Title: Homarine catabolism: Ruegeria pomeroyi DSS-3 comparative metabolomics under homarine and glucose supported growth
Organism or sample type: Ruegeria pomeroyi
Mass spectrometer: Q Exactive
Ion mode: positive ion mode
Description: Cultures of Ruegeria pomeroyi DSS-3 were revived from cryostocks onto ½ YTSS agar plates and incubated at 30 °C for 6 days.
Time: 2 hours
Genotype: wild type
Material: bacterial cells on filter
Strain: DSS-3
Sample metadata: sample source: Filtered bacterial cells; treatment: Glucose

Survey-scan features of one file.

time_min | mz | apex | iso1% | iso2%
9.74 | 528.5541 | 3.1e4 | - | -
9.74 | 875.5715 | 2.6e4 | - | -
9.74 | 343.0417 | 2.3e4 | - | -
9.74 | 576.5641 | 1.9e4 | - | -
9.76 | 93.0219 | 6.9e4 | - | -
9.76 | 192.1748 | 2.5e4 | - | -
9.77 | 666.0545 | 3.4e4 | - | -
9.77 | 156.0325 | 2.8e4 | - | -
9.77 | 336.3259 | 2.6e4 | - | -
9.79 | 226.1075 | 2.2e4 | - | -
9.79 | 111.0668 | 2.2e4 | - | -
9.79 | 168.0690 | 1.9e4 | - | -
9.81 | 60.0673 | 2.6e4 | - | -
9.81 | 199.1805 | 2.0e4 | - | -
9.81 | 142.1227 | 2.0e4 | - | -
9.82 | 183.9960 | 2.7e4 | - | -
9.82 | 226.0532 | 1.7e4 | - | -
9.84 | 169.0356 | 9.2e4 | - | -
9.84 | 194.0097 | 2.6e4 | - | -
9.84 | 248.1256 | 2.5e4 | - | -
9.84 | 158.9811 | 2.3e4 | - | -
9.84 | 133.0635 | 1.9e4 | - | -
9.85 | 230.1022 | 7.3e4 | - | -
9.85 | 269.1108 | 3.4e4 | - | -
9.85 | 869.0797 | 1.6e4 | - | -
9.87 | 184.0969 | 4.8e4 | - | -
9.87 | 136.0216 | 3.6e4 | - | -
9.88 | 93.0219 | 7.1e4 | - | -
9.88 | 95.0189 | 3.6e4 | - | -
9.88 | 179.1260 | 2.4e4 | - | -
9.88 | 211.9843 | 1.7e4 | - | -
9.90 | 156.9840 | 5.4e4 | - | -
9.90 | 200.0076 | 3.5e4 | - | -
9.90 | 154.1227 | 1.8e4 | - | -
9.91 | 209.9873 | 2.2e4 | - | -
9.93 | 325.0349 | 6.1e4 | - | -
9.93 | 351.0313 | 3.0e4 | - | -
9.93 | 392.2874 | 2.6e4 | - | -
9.93 | 198.1279 | 2.1e4 | - | -
9.95 | 193.1588 | 1.8e4 | - | -
9.95 | 269.9763 | 1.8e4 | - | -
9.95 | 367.0712 | 1.7e4 | - | -
9.95 | 100.0510 | 1.6e4 | - | -
9.96 | 140.0107 | 1.2e5 | - | -
9.96 | 181.9989 | 2.3e4 | - | -
9.96 | 275.1349 | 2.2e4 | - | -
9.96 | 446.0359 | 2.0e4 | - | -
9.96 | 244.1908 | 1.6e4 | - | -
9.98 | 429.0085 | 3.6e4 | - | -
9.99 | 173.0210 | 8.1e4 | - | -
9.99 | 152.0568 | 2.1e4 | - | -
9.99 | 171.1380 | 1.9e4 | - | -
9.99 | 350.1212 | 1.8e4 | - | -
10.01 | 269.0396 | 2.2e5 | - | -
10.01 | 346.0546 | 6.5e4 | - | -
10.01 | 127.0740 | 3.7e4 | - | -
10.01 | 182.0330 | 2.0e4 | - | -
10.01 | 292.1153 | 1.7e4 | - | -
10.01 | 296.1338 | 1.6e4 | - | -
10.02 | 162.0761 | 2.2e5 | 7 | -
10.02 | 89.0351 | 6.6e4 | - | -
10.02 | 244.1180 | 5.0e4 | - | -
10.02 | 235.0925 | 4.8e4 | - | -
10.02 | 98.0605 | 3.1e4 | - | -
10.02 | 154.0863 | 1.9e4 | - | -
10.02 | 285.0136 | 1.7e4 | - | -
10.04 | 385.1287 | 1.2e5 | 15 | -
10.04 | 204.0868 | 8.2e4 | - | -
10.04 | 291.0215 | 8.1e4 | - | -
10.04 | 143.0815 | 7.4e4 | - | -
10.04 | 250.9878 | 4.9e4 | - | -
10.04 | 261.0969 | 3.2e4 | - | -
10.04 | 168.0768 | 2.9e4 | - | -
10.04 | 348.9801 | 2.4e4 | - | -
10.04 | 234.1852 | 1.9e4 | - | -
10.04 | 112.0760 | 1.9e4 | - | -
10.04 | 545.8875 | 1.9e4 | - | -
10.04 | 166.0499 | 1.8e4 | - | -
10.04 | 123.1171 | 1.7e4 | - | -
10.04 | 243.0863 | 1.6e4 | - | -
10.06 | 240.1423 | 4.7e4 | - | -
10.06 | 159.0765 | 3.4e4 | - | -
10.06 | 256.1655 | 2.3e4 | - | -
10.06 | 158.0812 | 2.2e4 | - | -
10.06 | 313.1757 | 1.9e4 | - | -
10.06 | 344.0908 | 1.8e4 | - | -
10.06 | 306.9955 | 1.7e4 | - | -
10.07 | 117.1138 | 9.2e4 | - | -
10.07 | 153.0903 | 7.0e4 | - | -
10.07 | 203.0527 | 4.4e4 | - | -
10.07 | 226.1075 | 3.3e4 | - | -
10.07 | 347.0172 | 2.6e4 | - | -
10.07 | 155.0872 | 2.5e4 | - | -
10.07 | 148.0345 | 2.0e4 | - | -
10.07 | 196.8653 | 2.0e4 | - | -
10.09 | 80.9485 | 2.1e5 | - | -
10.09 | 82.9455 | 8.0e4 | - | -
10.09 | 96.9223 | 4.6e4 | - | -
10.09 | 138.9066 | 2.8e4 | - | -
10.09 | 294.0325 | 2.3e4 | - | -
10.09 | 349.9945 | 2.3e4 | - | -
10.09 | 284.1968 | 2.0e4 | - | -
10.09 | 351.9914 | 1.8e4 | - | -
10.09 | 198.8623 | 1.7e4 | - | -
10.09 | 140.9036 | 1.6e4 | - | -
10.11 | 292.0355 | 6.1e4 | - | -
10.11 | 339.2642 | 2.0e4 | - | -
10.12 | 160.1332 | 1.6e5 | 10 | -
10.12 | 128.0568 | 4.0e4 | - | -
10.12 | 140.9591 | 3.7e4 | - | -
10.12 | 139.0503 | 2.6e4 | - | -
10.12 | 132.1020 | 2.4e4 | - | -
10.14 | 263.1238 | 1.8e5 | 12 | -
10.15 | 122.0814 | 4.1e4 | - | -
10.15 | 176.1394 | 4.1e4 | - | -
10.15 | 209.0429 | 3.6e4 | - | -
10.15 | 182.0480 | 2.9e4 | - | -
10.15 | 124.1003 | 2.3e4 | - | -
10.17 | 322.1066 | 3.2e4 | - | -
10.17 | 266.1000 | 2.3e4 | - | -
10.17 | 146.1176 | 2.0e4 | - | -
10.19 | 127.0503 | 1.8e4 | - | -
10.20 | 275.0736 | 1.1e5 | 12 | -
10.20 | 270.1185 | 3.8e4 | - | -
10.20 | 218.9891 | 2.0e4 | - | -
10.22 | 203.0152 | 1.3e5 | - | -
10.22 | 260.9738 | 2.1e4 | - | -
10.24 | 63.0641 | 2.5e4 | - | -
10.24 | 72.0451 | 1.7e4 | - | -
10.27 | 261.1209 | 8.5e4 | - | -
10.27 | 181.0332 | 2.5e4 | - | -
10.27 | 208.1697 | 1.6e4 | - | -
10.29 | 141.9546 | 1.6e4 | - | -
10.30 | 277.1394 | 1.1e5 | 15 | -
10.30 | 810.1330 | 4.2e4 | - | -
10.32 | 106.0866 | 1.6e5 | - | -
10.32 | 348.0701 | 2.0e4 | - | -
10.32 | 299.1211 | 1.8e4 | - | -
10.32 | 122.0270 | 1.7e4 | - | -
10.33 | 140.0373 | 3.2e4 | - | -
10.33 | 172.0968 | 2.2e4 | - | -
10.33 | 206.1024 | 1.8e4 | - | -
10.33 | 87.0640 | 1.7e4 | - | -
10.35 | 235.0806 | 3.8e4 | - | -
10.35 | 265.0852 | 3.0e4 | - | -
10.35 | 60.0674 | 2.1e4 | - | -
10.37 | 134.0813 | 3.4e4 | - | -
10.37 | 253.0294 | 3.3e4 | - | -
10.37 | 129.0409 | 2.9e4 | - | -
10.37 | 385.0986 | 2.3e4 | - | -
10.37 | 231.0475 | 2.0e4 | - | -
10.37 | 180.0033 | 1.7e4 | - | -
10.38 | 159.1573 | 2.6e4 | - | -
10.38 | 256.2270 | 1.9e4 | - | -
10.40 | 102.0554 | 2.1e5 | 5 | -
10.40 | 250.0511 | 8.6e4 | - | -
10.40 | 198.0429 | 3.9e4 | - | -
10.40 | 193.0556 | 1.7e4 | - | -
10.40 | 811.1347 | 1.7e4 | - | -
10.42 | 174.0110 | 2.0e5 | - | -
10.42 | 152.0290 | 2.0e5 | - | -
10.42 | 164.0294 | 1.3e5 | - | -
10.42 | 205.0683 | 7.8e4 | - | -
10.42 | 171.0734 | 5.4e4 | - | -
10.42 | 236.0726 | 3.9e4 | - | -
10.42 | 215.0375 | 3.1e4 | - | -
10.42 | 147.0736 | 2.0e4 | - | -
10.43 | 160.0969 | 1.6e4 | - | -
10.45 | 189.9848 | 3.4e4 | - | -
10.45 | 106.0752 | 2.1e4 | - | -
10.47 | 173.0922 | 7.1e4 | - | -
10.47 | 349.1177 | 3.0e4 | - | -
10.48 | 269.0799 | 2.0e4 | - | -
10.50 | 174.0761 | 2.2e5 | 9 | -
10.50 | 235.0665 | 4.5e4 | - | -
10.50 | 157.1700 | 2.8e4 | - | -
10.51 | 312.1165 | 1.0e5 | 15 | -
10.51 | 201.1962 | 4.6e4 | - | -
10.51 | 229.0585 | 3.3e4 | - | -
10.51 | 167.1543 | 2.4e4 | - | -
10.51 | 105.0680 | 2.0e4 | - | -
10.51 | 192.1003 | 2.0e4 | - | -
10.51 | 286.2488 | 1.8e4 | - | -
10.53 | 128.0708 | 6.4e4 | - | -
10.53 | 242.2227 | 4.0e4 | - | -
10.53 | 109.0764 | 1.7e4 | - | -
10.53 | 130.0612 | 1.6e4 | - | -
10.54 | 233.0632 | 1.0e5 | - | -
10.54 | 146.0812 | 2.7e4 | - | -
10.56 | 233.1129 | 4.5e4 | - | -
10.56 | 334.0984 | 2.6e4 | - | -
10.56 | 60.0674 | 2.1e4 | - | -
10.56 | 317.1916 | 1.8e4 | - | -
10.58 | 276.0703 | 2.0e5 | 10 | -
10.58 | 176.0918 | 4.8e4 | - | -
10.58 | 189.0870 | 3.6e4 | - | -
10.58 | 250.1778 | 2.9e4 | - | -
10.58 | 292.0442 | 2.1e4 | - | -
10.58 | 420.3316 | 1.7e4 | - | -
10.58 | 188.0319 | 1.7e4 | - | -
